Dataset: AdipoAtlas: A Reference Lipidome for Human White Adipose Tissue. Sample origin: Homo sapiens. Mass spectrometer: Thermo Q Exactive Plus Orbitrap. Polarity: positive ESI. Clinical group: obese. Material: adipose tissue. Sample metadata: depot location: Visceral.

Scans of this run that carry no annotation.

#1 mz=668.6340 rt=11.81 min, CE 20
strong (>30%): 59.050 117.091 175.133 199.133 233.174 341.306 633.580 668.631
medium (5-30%): 57.035 99.081 108.086 115.076 117.084 155.144 215.128 256.885 313.275 339.290 367.320 369.300 478.101 563.500

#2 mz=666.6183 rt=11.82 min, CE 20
strong (>30%): 59.050 117.091 554.338 610.401
medium (5-30%): 57.034 87.044 101.097 115.076 118.095 133.086 175.133 233.175 234.179 497.275 498.271 553.334 609.396
weak (<5%): 50.045 60.053 60.056 73.017 89.060 129.951 264.268 313.189 331.745 481.438

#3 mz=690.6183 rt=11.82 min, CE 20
strong (>30%): 59.050 117.091 129.102 393.349 394.351
medium (5-30%): 57.034 73.029 87.045 89.060 97.066 98.094 99.081 101.097 104.928 108.086 109.143 115.076 133.086 155.081 171.138 175.133 177.112 233.175 376.344 411.358 412.361 670.531

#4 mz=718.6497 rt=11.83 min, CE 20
strong (>30%): 59.050 117.091 175.133
medium (5-30%): 57.034 87.045 99.081 101.060 101.097 108.086 115.076 137.106 157.122 184.073 224.170 233.175 291.216 349.259 577.520
weak (<5%): 60.053 89.060 133.086 159.138 166.128 177.113 483.351 659.858

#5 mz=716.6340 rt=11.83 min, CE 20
strong (>30%): 59.050 101.060 117.091
medium (5-30%): 57.035 87.045 89.060 115.076 133.086 153.101 159.102 175.115 175.133 177.112 192.198 233.175 316.768 372.989 405.957 489.837 543.567 635.669 648.560 654.122

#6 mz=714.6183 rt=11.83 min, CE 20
strong (>30%): 59.050 117.092
medium (5-30%): 57.035 63.972 74.068 101.061 104.023 115.076 133.086 157.123 175.133 181.144 197.068 224.164 233.175 283.263 379.300 434.325 441.322 441.385 501.587 532.747 553.851

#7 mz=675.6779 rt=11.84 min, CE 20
strong (>30%): 59.050 117.091 175.133
medium (5-30%): 57.034 87.045 99.081 101.096 115.076 115.087 118.095 129.102 133.086 137.107 157.122 233.175 234.178 251.186 291.215 379.332 393.344 397.339 554.931
weak (<5%): 60.054 64.956 182.156 336.657 355.016 473.756

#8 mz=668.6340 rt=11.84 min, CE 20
strong (>30%): 59.050 71.083 117.091 633.583
medium (5-30%): 57.035 71.078 71.086 80.949 87.045 115.075 175.133 199.133 215.127 233.175 283.263 313.273 329.740 339.290 341.306 367.320 369.297 369.337 383.314 395.313 395.357 563.502 650.644 668.627

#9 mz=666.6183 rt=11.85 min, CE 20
strong (>30%): 59.050 117.091 175.133 554.339 610.400
medium (5-30%): 57.035 60.054 89.060 101.097 115.076 118.095 133.087 233.176 234.179 466.394 496.263 497.273 498.276 553.335 609.396
weak (<5%): 87.045 94.901 235.199 291.216 311.294 414.773

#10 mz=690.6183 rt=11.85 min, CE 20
strong (>30%): 59.050 117.091 129.102 175.133 393.347 394.351
medium (5-30%): 57.034 73.029 87.045 99.081 108.086 115.076 116.080 130.106 133.086 137.107 153.103 155.082 157.121 168.106 171.138 184.075 233.175 358.344 376.340 411.358 412.361 558.067

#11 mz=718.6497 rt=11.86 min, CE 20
strong (>30%): 59.050 117.091 175.133
medium (5-30%): 57.034 87.045 99.081 101.097 108.086 115.076 157.123 166.129 184.074 233.174 291.217 577.517
weak (<5%): 60.053 87.023 89.060 118.095 133.086 137.107 159.138 176.135 195.149 204.156 262.197 349.259

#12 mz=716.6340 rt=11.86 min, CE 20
strong (>30%): 59.050 101.060 117.091 175.133 648.561
medium (5-30%): 57.035 73.029 87.045 89.060 99.081 101.097 115.076 133.087 177.113 184.073 233.175 291.218 325.983 575.510
